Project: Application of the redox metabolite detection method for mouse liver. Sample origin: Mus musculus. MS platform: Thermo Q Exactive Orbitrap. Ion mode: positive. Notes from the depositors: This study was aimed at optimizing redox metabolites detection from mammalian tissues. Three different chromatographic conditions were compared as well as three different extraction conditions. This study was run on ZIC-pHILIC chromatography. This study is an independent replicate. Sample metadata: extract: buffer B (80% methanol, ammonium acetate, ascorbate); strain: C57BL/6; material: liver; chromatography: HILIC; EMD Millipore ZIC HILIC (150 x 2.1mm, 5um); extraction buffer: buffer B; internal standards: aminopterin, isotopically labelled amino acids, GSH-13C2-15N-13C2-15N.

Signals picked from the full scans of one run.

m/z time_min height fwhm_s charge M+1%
154.038 7.49 2.7e4 14 - -
180.102 7.49 2.5e4 17 - -
153.127 7.49 2.3e4 18 - -
236.014 7.51 7.1e4 23 - -
156.150 7.51 4.0e4 29 - -
140.118 7.51 3.8e4 101 - -
141.102 7.51 2.8e4 36 - -
302.160 7.51 2.2e4 6 - -
74.098 7.54 1.0e5 14 - -
210.089 7.54 9.4e4 15 - -
127.075 7.54 3.3e4 115 - -
127.112 7.54 2.6e4 14 - -
152.071 7.56 5.2e4 21 - -
139.075 7.56 3.2e4 51 - -
169.086 7.56 2.8e4 11 - -
444.404 7.56 2.2e4 11 - -
241.154 7.59 6.9e4 47 - -
141.139 7.59 6.6e4 41 - -
202.922 7.59 4.9e4 83 - -
118.123 7.59 4.4e4 26 - -
169.134 7.59 4.1e4 163 - -
440.139 7.59 3.7e4 14 - -
231.159 7.59 2.8e4 17 - -
230.916 7.59 2.6e4 17 - -
170.118 7.59 2.4e4 18 - -
218.113 7.61 1.0e5 21 - -
162.929 7.61 3.1e4 17 - -
150.103 7.64 2.4e4 9 - -
180.160 7.64 2.3e4 20 - -
211.181 7.64 2.3e4 14 - -
191.111 7.64 2.1e4 11 - -
139.018 7.66 1.4e5 94 - -
152.082 7.66 2.6e4 23 - -
314.147 7.66 2.0e4 6 - -
276.144 7.69 1.6e5 17 - -
234.981 7.69 6.7e4 12 - -
488.301 7.69 4.7e4 152 - -
218.988 7.69 4.4e4 17 - -
128.071 7.69 4.4e4 29 - -
166.108 7.69 3.5e4 104 - -
96.044 7.69 2.7e4 18 - -
220.178 7.69 2.6e4 15 - -
685.203 7.69 2.4e4 11 - -
132.102 7.71 1.7e5 23 - -
212.999 7.71 1.1e5 14 - -
166.086 7.71 3.8e4 23 - -
217.107 7.71 3.2e4 20 - -
175.071 7.71 2.7e4 9 - -
304.248 7.74 5.7e4 373 - -
173.118 7.74 2.7e4 12 - -
144.066 7.76 1.4e5 21 - -
270.958 7.76 1.2e5 12 - -
339.264 7.76 1.1e5 146 - -
621.440 7.76 3.5e4 21 - -
403.009 7.76 3.2e4 8 - -
177.087 7.76 2.3e4 21 - -
183.162 7.79 1.1e5 30 - -
80.948 7.79 7.1e4 17 - -
435.300 7.79 6.9e4 109 - -
366.133 7.79 5.2e4 14 - -
185.159 7.79 4.1e4 30 - -
222.098 7.79 3.8e4 23 - -
172.097 7.79 3.6e4 161 - -
272.955 7.79 3.4e4 9 - -
262.128 7.79 3.0e4 27 - -
248.976 7.79 2.8e4 8 - -
205.137 7.79 2.5e4 11 - -
123.080 7.79 2.4e4 8 - -
354.285 7.79 2.3e4 8 - -
106.086 7.79 2.2e4 14 - -
304.139 7.81 5.7e4 17 - -
188.130 7.81 3.8e4 14 - -
261.108 7.81 3.7e4 12 - -
179.129 7.81 3.4e4 9 - -
157.097 7.81 3.3e4 59 - -
220.082 7.81 3.2e4 15 - -
128.082 7.81 3.0e4 56 - -
355.284 7.81 2.9e4 26 - -
238.180 7.81 2.7e4 30 - -
178.131 7.81 2.7e4 23 - -
286.932 7.81 2.5e4 6 - -
759.221 7.81 2.4e4 24 - -
197.154 7.81 2.2e4 15 - -
183.149 7.84 1.7e5 57 - -
229.154 7.84 9.6e4 15 - -
238.967 7.84 5.9e4 14 - -
190.144 7.84 5.8e4 17 - -
332.145 7.84 5.6e4 12 - -
146.092 7.84 4.3e4 12 - -
208.934 7.84 3.0e4 21 - -
377.202 7.84 3.0e4 9 - -
354.126 7.84 3.0e4 11 - -
110.071 7.84 2.4e4 27 - -
349.036 7.86 1.0e5 12 - -
249.108 7.86 7.9e4 12 - -
260.074 7.86 6.0e4 18 - -
362.211 7.86 4.6e4 103 - -
611.184 7.86 4.4e4 157 - -
225.196 7.86 3.9e4 124 - -
109.101 7.86 3.5e4 74 - -
464.144 7.86 2.9e4 14 - -
159.065 7.86 2.3e4 18 - -
371.018 7.89 1.2e5 15 - -
162.101 7.89 9.5e4 17 - -
203.066 7.89 8.0e4 17 - -
244.129 7.89 7.0e4 17 - -
162.128 7.89 5.9e4 12 - -
162.088 7.89 4.7e4 12 - -
177.091 7.89 3.3e4 11 - -
261.121 7.89 2.8e4 23 - -
88.112 7.89 2.6e4 20 - -
173.092 7.91 8.7e4 23 - -
257.044 7.91 5.6e4 26 - -
178.036 7.91 4.0e4 108 - -
357.283 7.91 3.4e4 56 - -
288.203 7.91 3.3e4 11 - -
393.095 7.91 3.2e4 12 - -
149.082 7.91 3.1e4 30 - -
225.048 7.91 3.0e4 9 - -
235.154 7.91 3.0e4 9 - -
111.055 7.91 2.9e4 24 - -
168.138 7.91 2.9e4 38 - -
144.175 7.91 2.3e4 9 - -
307.096 7.94 1.2e5 15 - -
243.108 7.94 1.0e5 18 - -
122.071 7.94 4.6e4 20 - -
150.103 7.94 3.9e4 24 - -
87.092 7.94 3.8e4 54 - -
113.071 7.94 3.6e4 7 - -
198.113 7.94 3.4e4 39 - -
364.136 7.94 2.8e4 23 - -
332.170 7.96 1.1e5 20 - -
288.144 7.96 7.5e4 23 - -
396.986 7.96 7.4e4 20 - -
832.112 7.96 6.3e4 12 - -
246.145 7.96 4.9e4 14 - -
134.027 7.96 4.2e4 15 - -
352.153 7.96 4.2e4 9 - -
126.091 7.96 4.2e4 33 - -
287.221 7.96 3.6e4 32 - -
280.105 7.96 3.6e4 56 - -
550.217 7.96 3.4e4 38 - -
854.094 7.96 3.3e4 7 - -
317.033 7.99 1.2e5 18 - -
320.170 7.99 6.9e4 14 - -
263.000 7.99 5.9e4 21 - -
340.031 7.99 4.4e4 18 - -
283.985 7.99 4.2e4 15 - -
163.098 7.99 4.2e4 154 - -
236.113 7.99 3.6e4 106 - -
137.082 7.99 3.6e4 71 - -
127.112 7.99 3.3e4 17 - -
443.001 7.99 3.2e4 14 - -
376.197 7.99 3.1e4 10 - -
116.107 7.99 3.1e4 69 - -
275.258 7.99 2.8e4 36 - -
405.300 7.99 2.6e4 12 - -
184.153 7.99 2.6e4 13 - -
187.133 7.99 2.3e4 17 - -
311.028 8.01 1.5e5 17 - -
491.029 8.01 1.1e5 18 - -
497.047 8.01 1.1e5 17 - -
162.169 8.01 7.6e4 10 - -
596.217 8.01 7.1e4 17 - -
355.001 8.01 7.0e4 18 - -
295.051 8.01 6.9e4 18 - -
303.049 8.01 5.8e4 11 - -
475.052 8.01 5.8e4 17 - -
419.160 8.01 5.2e4 24 - -
182.012 8.01 4.9e4 29 - -
298.094 8.01 4.8e4 12 - -
206.067 8.01 4.0e4 137 - -
469.048 8.01 3.8e4 15 - -
493.408 8.01 3.3e4 38 - -
213.123 8.01 3.2e4 10 - -
258.045 8.01 3.2e4 10 - -
248.150 8.01 3.0e4 9 - -
85.028 8.01 2.9e4 17 - -
88.022 8.01 2.7e4 12 - -
137.046 8.04 2.1e5 6 - -
197.090 8.04 1.5e5 14 - -
166.053 8.04 1.1e5 15 - -
284.982 8.04 1.1e5 24 - -
274.187 8.04 1.0e5 17 - -
216.018 8.04 8.3e4 26 - -
352.055 8.04 8.2e4 17 - -
172.067 8.04 6.7e4 17 - -
429.092 8.04 6.7e4 18 - -
325.031 8.04 5.1e4 7 - -
240.142 8.04 4.7e4 30 - -
189.087 8.04 4.5e4 41 - -
167.154 8.04 4.4e4 32 - -
130.050 8.04 4.2e4 29 - -
112.076 8.04 4.0e4 11 - -
141.066 8.04 3.8e4 45 - -
533.387 8.04 3.5e4 59 - -
168.113 8.04 3.4e4 102 - -
139.075 8.04 3.2e4 39 - -
207.124 8.04 2.9e4 29 - -
200.040 8.04 2.4e4 24 - -
